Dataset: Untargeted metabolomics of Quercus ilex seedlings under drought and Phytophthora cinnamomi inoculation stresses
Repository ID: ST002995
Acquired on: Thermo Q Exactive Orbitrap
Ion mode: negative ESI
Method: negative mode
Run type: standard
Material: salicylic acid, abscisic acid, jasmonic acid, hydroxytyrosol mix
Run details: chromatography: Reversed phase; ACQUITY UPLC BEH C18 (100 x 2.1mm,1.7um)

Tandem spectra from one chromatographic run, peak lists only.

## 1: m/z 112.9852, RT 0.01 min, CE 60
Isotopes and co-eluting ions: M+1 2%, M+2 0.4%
68.9957 100

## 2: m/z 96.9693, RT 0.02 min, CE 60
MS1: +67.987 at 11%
78.9590 100
96.9696 9

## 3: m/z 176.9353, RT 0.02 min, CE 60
78.9591 100
158.9254 10
176.9357 6

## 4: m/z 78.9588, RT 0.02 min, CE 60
62.9641 1
78.9591 100

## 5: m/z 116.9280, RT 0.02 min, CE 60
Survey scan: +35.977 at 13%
99.9258 87
116.9286 100

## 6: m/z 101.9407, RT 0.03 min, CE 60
50.1806 35
56.7894 30
67.7059 43
81.7341 39
91.4603 100

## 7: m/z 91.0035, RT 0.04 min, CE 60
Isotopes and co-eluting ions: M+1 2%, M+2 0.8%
52.5649 85
56.9252 98
67.2984 92
69.4093 90
71.3011 100
77.5451 93
85.9509 94

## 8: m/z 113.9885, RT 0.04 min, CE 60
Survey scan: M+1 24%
68.9958 100
69.9991 96
113.9890 5

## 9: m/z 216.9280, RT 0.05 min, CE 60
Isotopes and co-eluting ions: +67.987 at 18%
78.9591 100
96.9604 6
96.9696 44

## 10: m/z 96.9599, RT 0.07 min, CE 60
78.9590 100

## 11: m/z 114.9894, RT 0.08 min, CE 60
68.9958 100
97.9314 17

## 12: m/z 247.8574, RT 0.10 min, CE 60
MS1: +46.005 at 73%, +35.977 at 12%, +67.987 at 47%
78.9591 100
247.8582 75

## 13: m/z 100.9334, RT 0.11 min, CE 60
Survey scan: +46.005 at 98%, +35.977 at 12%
73.0292 4
78.1114 4
83.9308 20
100.9336 100

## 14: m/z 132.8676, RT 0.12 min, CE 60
78.9591 99
96.9696 100
115.0038 4
115.9207 6
132.8679 95

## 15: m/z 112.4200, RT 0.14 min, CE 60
68.9957 100

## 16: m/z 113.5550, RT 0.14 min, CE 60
68.9958 100
69.9991 90

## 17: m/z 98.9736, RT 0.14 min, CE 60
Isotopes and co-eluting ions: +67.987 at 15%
78.9591 38
80.9633 100
98.9739 15

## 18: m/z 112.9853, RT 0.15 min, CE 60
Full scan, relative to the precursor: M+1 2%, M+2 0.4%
68.9958 100

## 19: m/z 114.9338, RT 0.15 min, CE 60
68.9958 100
97.9313 17
114.9340 20

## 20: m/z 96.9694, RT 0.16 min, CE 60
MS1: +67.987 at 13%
78.9590 100
96.9696 9

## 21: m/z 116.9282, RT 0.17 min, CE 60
99.9258 91
116.9285 100

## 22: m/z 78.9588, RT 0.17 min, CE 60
62.9640 1
78.9591 100

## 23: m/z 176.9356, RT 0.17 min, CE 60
78.9591 100
158.9253 9
176.9360 6

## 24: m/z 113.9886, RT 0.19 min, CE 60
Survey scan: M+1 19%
68.9958 100
69.9991 95
113.9889 4

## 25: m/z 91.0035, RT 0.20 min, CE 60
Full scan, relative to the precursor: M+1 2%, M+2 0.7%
51.5441 84
68.6325 87
75.9276 84
78.9784 100

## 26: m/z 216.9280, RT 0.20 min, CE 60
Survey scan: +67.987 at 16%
78.9591 100
96.9604 7
96.9696 46

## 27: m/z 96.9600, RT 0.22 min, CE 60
78.9590 100

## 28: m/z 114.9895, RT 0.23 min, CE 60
68.9958 100
97.9313 16

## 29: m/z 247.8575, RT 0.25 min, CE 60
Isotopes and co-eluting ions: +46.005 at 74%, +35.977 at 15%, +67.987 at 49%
78.9591 100
185.9021 7
191.9328 4
247.8580 74

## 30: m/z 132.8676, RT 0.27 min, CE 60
78.9590 100
96.9696 89
115.9206 8
132.8678 95

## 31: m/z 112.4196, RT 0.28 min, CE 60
68.9957 100

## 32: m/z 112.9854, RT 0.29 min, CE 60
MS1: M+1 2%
68.9958 100

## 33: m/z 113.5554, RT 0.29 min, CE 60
68.9958 100
69.9991 89

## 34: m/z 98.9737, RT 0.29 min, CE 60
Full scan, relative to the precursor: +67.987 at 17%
78.9591 39
80.9633 100
81.9532 6
98.9738 12

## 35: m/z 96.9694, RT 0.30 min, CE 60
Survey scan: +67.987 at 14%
78.9590 100
96.9697 9

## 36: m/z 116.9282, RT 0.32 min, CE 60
99.9258 86
116.9286 100

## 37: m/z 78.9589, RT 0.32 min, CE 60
62.9641 1
78.9590 100

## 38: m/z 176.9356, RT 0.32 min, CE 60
78.9591 100
158.9255 8
176.9357 5

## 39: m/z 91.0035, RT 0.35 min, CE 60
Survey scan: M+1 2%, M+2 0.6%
54.1247 82
60.7785 83
74.4386 82
86.3799 100

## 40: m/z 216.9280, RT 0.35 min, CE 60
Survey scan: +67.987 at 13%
78.9591 100
96.9604 6
96.9696 44

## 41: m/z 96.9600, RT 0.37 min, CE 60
78.9590 100

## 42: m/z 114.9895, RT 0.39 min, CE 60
68.9958 100
97.9314 15

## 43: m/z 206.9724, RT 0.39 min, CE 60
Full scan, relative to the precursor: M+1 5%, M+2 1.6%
75.0032 100
94.9931 11
118.9930 99
162.9829 80
206.9727 13

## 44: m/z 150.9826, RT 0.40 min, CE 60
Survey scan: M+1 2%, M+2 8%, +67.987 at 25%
60.9875 4
63.0032 88
76.9825 4
94.9931 37
106.9931 100
150.9828 12

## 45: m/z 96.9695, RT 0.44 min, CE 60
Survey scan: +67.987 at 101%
78.9591 100
96.9697 9

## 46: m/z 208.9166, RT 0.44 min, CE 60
53.0198 63
75.0032 94
78.9590 100
118.8450 73
139.8276 82
192.0775 99

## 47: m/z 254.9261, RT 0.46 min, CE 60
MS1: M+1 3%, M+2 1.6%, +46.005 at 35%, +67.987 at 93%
78.9591 100
186.9393 25

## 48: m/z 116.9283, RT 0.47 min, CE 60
99.9258 90
116.9286 100

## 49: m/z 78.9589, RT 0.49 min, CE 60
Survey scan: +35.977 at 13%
62.9642 1
78.9591 100

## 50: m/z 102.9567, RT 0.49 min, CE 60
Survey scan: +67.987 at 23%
59.0140 100
74.9618 70
78.6148 17
97.1448 17

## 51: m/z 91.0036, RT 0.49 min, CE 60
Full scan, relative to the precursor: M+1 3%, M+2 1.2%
51.8211 62
63.4370 76
68.2346 68
71.4639 67
85.1860 90
85.3036 100

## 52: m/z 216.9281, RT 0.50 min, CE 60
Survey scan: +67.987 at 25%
78.9591 100
96.9696 43

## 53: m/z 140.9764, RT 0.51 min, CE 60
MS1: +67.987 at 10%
78.9591 100
96.9696 24
122.9660 9

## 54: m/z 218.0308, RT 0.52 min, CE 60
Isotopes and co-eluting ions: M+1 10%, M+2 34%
59.0307 6
68.9958 100
71.9385 6
78.9590 21
112.9855 53
114.0282 7
196.0469 9
218.0320 37

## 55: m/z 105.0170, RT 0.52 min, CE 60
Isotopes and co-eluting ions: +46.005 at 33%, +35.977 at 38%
72.0177 50
75.0087 100
84.0768 49
105.0188 67

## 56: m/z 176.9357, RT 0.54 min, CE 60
78.9591 100
158.9251 9
176.9355 6

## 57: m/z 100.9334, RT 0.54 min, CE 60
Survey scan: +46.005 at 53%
83.9307 14
85.0076 2
100.9336 100

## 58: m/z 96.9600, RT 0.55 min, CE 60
78.9591 100

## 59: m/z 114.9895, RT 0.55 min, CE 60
68.9958 100
69.9990 4
97.9313 19

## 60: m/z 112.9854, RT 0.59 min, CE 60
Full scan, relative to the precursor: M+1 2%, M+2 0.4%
68.9958 100

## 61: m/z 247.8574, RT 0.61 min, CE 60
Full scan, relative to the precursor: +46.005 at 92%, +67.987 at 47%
78.9591 100
185.9021 7
247.8580 74

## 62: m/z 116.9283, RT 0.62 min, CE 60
99.9258 88
116.9286 100

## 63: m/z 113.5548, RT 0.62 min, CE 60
68.9958 100
69.9991 92
